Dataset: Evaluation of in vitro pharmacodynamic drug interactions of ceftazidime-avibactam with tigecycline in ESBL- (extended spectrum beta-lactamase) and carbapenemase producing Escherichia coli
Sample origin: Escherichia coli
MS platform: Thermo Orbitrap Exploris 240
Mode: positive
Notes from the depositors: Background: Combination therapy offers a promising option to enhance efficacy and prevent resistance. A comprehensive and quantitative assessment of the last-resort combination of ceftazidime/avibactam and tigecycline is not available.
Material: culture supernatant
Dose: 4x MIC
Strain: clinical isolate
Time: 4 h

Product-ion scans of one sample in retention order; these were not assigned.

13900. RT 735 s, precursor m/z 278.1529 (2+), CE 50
60.606:18 75.225:19 84.081:100 136.085:17 136.803:23 197.564:18 228.398:21 228.424:70 265.224:20 400.656:18 538.980:19

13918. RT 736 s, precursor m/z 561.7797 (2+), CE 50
228.339:30 228.392:99 228.437:100 228.581:30 432.114:32 533.552:29 616.385:35 696.392:39 836.677:36 879.987:37

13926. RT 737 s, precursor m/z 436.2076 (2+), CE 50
127.087:90 155.082:34 177.069:20 183.628:19 228.400:96 228.433:100 255.144:24 477.154:21 513.287:25 570.295:63 593.759:20 629.979:23 653.336:53

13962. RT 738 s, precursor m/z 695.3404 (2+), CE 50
155.082:41 168.308:22 171.077:70 187.107:100 197.104:84 201.543:20 211.435:25 214.129:25 228.416:67 268.130:26 272.126:23 454.231:56 485.248:31 513.249:28 669.338:49 908.461:48 919.941:26 936.451:66

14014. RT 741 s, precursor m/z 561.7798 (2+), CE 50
129.102:16 132.495:12 187.108:35 228.398:47 228.430:100 669.334:15 1021.997:14

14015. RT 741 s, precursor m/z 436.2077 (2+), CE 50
94.035:19 127.087:35 228.397:24 228.429:100 257.660:17 311.581:17

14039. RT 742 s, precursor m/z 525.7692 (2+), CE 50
127.087:72 134.303:27 171.076:31 228.402:100 228.450:51 228.510:24 310.521:28 365.253:25 896.448:39

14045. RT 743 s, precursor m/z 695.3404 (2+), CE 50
155.082:17 171.077:37 187.108:59 187.824:17 197.104:33 228.418:100 268.129:15 300.119:23 329.758:12 401.806:12 422.421:14 454.232:29 485.246:23 513.241:21 612.322:15 669.335:20 684.137:13 721.364:14 908.455:19 936.458:41 1175.571:20

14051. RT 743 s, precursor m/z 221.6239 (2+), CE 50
66.850:11 68.049:24 70.065:27 82.334:12 84.081:14 86.060:47 94.784:13 110.072:13 182.578:11 228.396:25 228.427:100 384.113:13

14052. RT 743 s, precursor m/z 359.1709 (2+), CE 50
84.081:67 90.114:34 90.878:37 166.255:43 208.703:36 228.407:100 228.434:69 240.744:32 260.463:34

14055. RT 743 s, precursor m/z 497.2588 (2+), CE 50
198.704:6 228.412:100 259.387:6 380.676:8

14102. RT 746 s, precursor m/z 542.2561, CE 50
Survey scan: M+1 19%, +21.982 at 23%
70.065:100 84.081:63 94.859:59 227.882:62 395.738:67

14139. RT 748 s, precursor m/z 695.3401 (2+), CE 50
187.108:11 197.104:13 200.786:7 215.972:8 216.352:7 228.399:63 228.432:100 278.601:8 339.961:7 454.230:11 1369.270:8

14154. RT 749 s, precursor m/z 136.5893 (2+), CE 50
60.055:14 70.065:100 71.068:10 116.070:7 130.098:3 158.092:3 175.119:17 228.398:6 228.431:12

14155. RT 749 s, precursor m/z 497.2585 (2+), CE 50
171.077:13 228.396:31 228.429:100 835.735:12 896.814:12

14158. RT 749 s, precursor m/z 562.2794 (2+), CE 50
127.088:35 156.393:43 157.217:33 178.743:38 188.530:34 210.397:39 215.967:37 228.413:100 612.758:40 1105.896:42

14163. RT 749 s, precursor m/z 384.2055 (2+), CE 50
110.072:36 228.351:32 228.408:100 228.457:29 270.986:25

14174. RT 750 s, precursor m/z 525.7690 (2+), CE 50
127.086:13 155.691:13 227.897:12 228.423:100 233.119:10 295.807:12 837.474:11 896.468:14

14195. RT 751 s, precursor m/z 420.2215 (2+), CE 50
93.640:7 95.695:7 127.086:7 228.417:100 234.958:6 609.343:10 637.337:7 679.916:6 833.189:6

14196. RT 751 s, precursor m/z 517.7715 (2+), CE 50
119.372:8 171.076:7 208.048:8 228.396:25 228.427:100 244.166:8 257.327:7 265.818:9

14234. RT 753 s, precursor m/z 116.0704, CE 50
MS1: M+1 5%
70.065:100 116.070:19

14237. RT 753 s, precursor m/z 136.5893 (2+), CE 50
60.056:14 70.065:100 91.054:8 116.071:4 130.098:4 158.094:3 175.119:13 228.427:14

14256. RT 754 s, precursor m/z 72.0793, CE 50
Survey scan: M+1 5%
55.054:100 57.057:16 72.081:89

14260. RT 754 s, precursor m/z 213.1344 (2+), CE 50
56.050:4 60.056:8 69.070:5 70.065:22 72.081:4 83.060:23 86.096:28 87.100:5 93.045:16 110.071:100 111.075:5 112.087:3 116.071:6 130.097:3 156.113:3 158.092:4 175.119:22 228.418:21 288.203:9

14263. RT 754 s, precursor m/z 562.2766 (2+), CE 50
127.087:31 138.123:17 149.926:17 228.401:100 228.433:93 441.648:20 647.551:25 811.421:30 882.443:31 1071.200:21

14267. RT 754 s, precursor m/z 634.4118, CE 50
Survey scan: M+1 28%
70.065:91 81.913:100 113.027:71 197.131:91 605.423:84

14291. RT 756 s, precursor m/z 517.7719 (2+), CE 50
111.524:31 127.087:35 129.102:39 162.961:27 163.841:29 171.076:59 192.330:27 210.426:27 228.413:100 240.148:29 287.703:30 299.649:32 308.136:42 447.937:38 517.774:61 538.265:32 566.270:69 639.348:47 706.352:64 791.383:36

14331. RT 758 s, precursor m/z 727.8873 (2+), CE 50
163.001:11 171.077:19 228.401:80 228.433:100 727.895:58

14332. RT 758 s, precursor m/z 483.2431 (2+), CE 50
119.548:5 127.087:8 143.149:5 188.495:4 189.090:5 228.392:8 228.417:100 294.443:5 446.799:5 653.334:9 724.378:7

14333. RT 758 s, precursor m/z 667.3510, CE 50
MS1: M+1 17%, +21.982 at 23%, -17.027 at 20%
127.087:67 214.258:32 367.147:37 667.350:100

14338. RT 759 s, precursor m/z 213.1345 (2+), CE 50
56.049:3 60.056:9 69.070:3 70.065:21 83.060:20 86.096:28 93.045:14 110.071:100 112.087:3 116.070:7 156.113:4 158.092:4 175.119:18 288.203:11

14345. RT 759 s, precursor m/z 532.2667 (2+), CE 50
127.051:37 127.087:71 143.082:56 171.078:38 226.119:42 228.414:100 554.304:69 625.344:38 722.388:44 732.238:34

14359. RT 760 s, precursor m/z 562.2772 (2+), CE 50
127.010:20 189.606:23 228.409:100 289.627:22 302.949:23 876.524:22 882.438:28

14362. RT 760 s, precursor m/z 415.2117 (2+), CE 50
94.840:20 101.071:25 106.584:19 117.751:18 119.048:23 124.499:21 126.055:29 127.087:44 145.473:19 150.229:22 228.401:80 228.433:100 359.138:21 461.797:21 613.344:35

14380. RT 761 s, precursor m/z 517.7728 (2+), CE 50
124.651:28 127.086:40 129.102:38 140.617:36 169.098:29 171.077:45 213.152:28 228.405:100 228.436:56 281.802:30 385.151:27 396.201:33 566.266:31 717.449:32

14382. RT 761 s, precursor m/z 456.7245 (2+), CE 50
127.087:23 129.102:24 187.109:22 196.106:13 212.473:13 228.400:72 228.432:100 343.150:13 496.113:14 898.093:15

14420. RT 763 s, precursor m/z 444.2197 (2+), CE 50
96.803:29 108.815:30 138.414:29 179.724:32 228.407:100 329.195:59 444.219:44

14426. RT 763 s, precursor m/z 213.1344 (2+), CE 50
56.049:4 60.056:8 70.065:21 72.081:3 83.060:20 86.096:25 93.045:13 110.071:100 112.087:3 116.070:6 156.113:3 158.093:4 175.119:19 288.203:10

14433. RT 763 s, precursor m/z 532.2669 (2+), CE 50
112.154:7 116.953:8 130.357:7 136.615:6 221.263:7 228.412:100 253.433:7 590.959:7

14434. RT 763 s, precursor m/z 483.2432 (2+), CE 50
127.086:28 178.322:16 228.401:92 228.434:100 293.807:15 304.461:18 653.350:31 783.411:18

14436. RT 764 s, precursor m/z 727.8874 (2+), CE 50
171.076:13 228.427:100 399.219:14 727.885:78 1111.559:14

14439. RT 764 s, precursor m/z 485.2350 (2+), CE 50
119.348:43 127.087:59 138.207:41 228.421:100 394.267:43

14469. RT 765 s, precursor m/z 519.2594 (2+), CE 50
131.522:15 187.107:19 228.426:100 276.406:14 497.258:20 663.287:17 942.071:15 948.488:14

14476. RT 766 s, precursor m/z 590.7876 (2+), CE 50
127.086:18 149.701:14 155.058:14 177.296:18 228.414:100 228.462:28 261.048:14 895.646:16

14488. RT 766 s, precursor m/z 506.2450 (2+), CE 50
134.071:13 145.210:11 228.417:100 282.105:13 282.987:10 335.752:14 349.768:11 410.949:11

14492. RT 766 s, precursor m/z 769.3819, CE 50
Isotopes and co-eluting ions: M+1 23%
84.081:54 127.087:100 147.113:43 301.186:56 469.277:43 526.297:58 597.335:70 769.387:90

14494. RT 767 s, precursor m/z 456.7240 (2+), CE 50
127.086:19 153.982:18 228.373:27 228.418:100 228.479:18 243.388:17

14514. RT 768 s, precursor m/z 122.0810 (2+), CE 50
56.049:86 57.033:50 67.553:4 69.033:7 70.065:9 74.060:4 87.044:6 104.070:93 106.880:4 122.081:100 167.252:3 197.570:3 228.425:7

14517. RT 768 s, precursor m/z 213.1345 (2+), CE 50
55.780:4 56.049:5 58.065:5 60.056:11 70.065:29 72.081:4 81.045:4 83.060:18 84.044:4 86.096:28 86.102:4 93.045:18 110.071:100 116.071:6 139.122:4 158.093:5 175.119:17 181.392:3 228.426:19 288.203:11 418.180:4

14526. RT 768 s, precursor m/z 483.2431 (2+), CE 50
115.187:6 127.087:10 131.104:7 228.418:100 236.278:5 612.459:7 724.358:10 895.765:7

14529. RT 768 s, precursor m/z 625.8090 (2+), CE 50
155.081:29 164.584:25 224.550:21 228.390:54 228.436:100 228.499:23 474.789:24 603.819:33 878.451:35

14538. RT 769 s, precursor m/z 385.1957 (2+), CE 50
84.081:68 87.832:41 107.223:53 117.446:42 118.989:40 126.722:42 228.408:100 228.434:62 247.077:50 268.919:43 296.314:44 526.299:54

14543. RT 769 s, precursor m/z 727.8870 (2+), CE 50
228.427:80 359.186:31 615.589:29 687.277:34 727.890:100 821.318:34

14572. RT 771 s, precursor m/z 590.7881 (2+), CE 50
127.087:26 147.076:19 228.417:100 270.183:17 315.248:18 777.041:19

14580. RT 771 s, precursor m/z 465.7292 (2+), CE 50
101.741:20 128.071:23 143.082:19 171.076:34 228.406:100 228.439:38 414.166:17 724.793:19

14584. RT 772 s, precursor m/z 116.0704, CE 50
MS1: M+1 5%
70.065:100 116.071:19

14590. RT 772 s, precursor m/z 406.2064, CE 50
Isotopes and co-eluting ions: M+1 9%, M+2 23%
70.065:100 84.081:24 127.087:24 322.885:16

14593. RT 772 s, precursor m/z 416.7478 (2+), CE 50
167.718:14 173.128:56 194.694:13 228.411:100 396.634:15 430.607:15 483.455:17 486.267:23 632.369:19 711.583:20

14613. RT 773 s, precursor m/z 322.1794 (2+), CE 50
70.065:31 82.065:33 86.097:16 91.508:14 100.075:17 103.604:13 128.071:28 187.845:14 228.399:39 228.430:100 441.790:13 453.259:19

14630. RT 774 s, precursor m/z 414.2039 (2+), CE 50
108.320:7 114.464:8 127.087:10 129.102:12 130.087:8 171.076:10 228.418:100 244.167:21 260.670:8 301.187:22 318.532:8 420.609:9 471.701:8 702.313:9
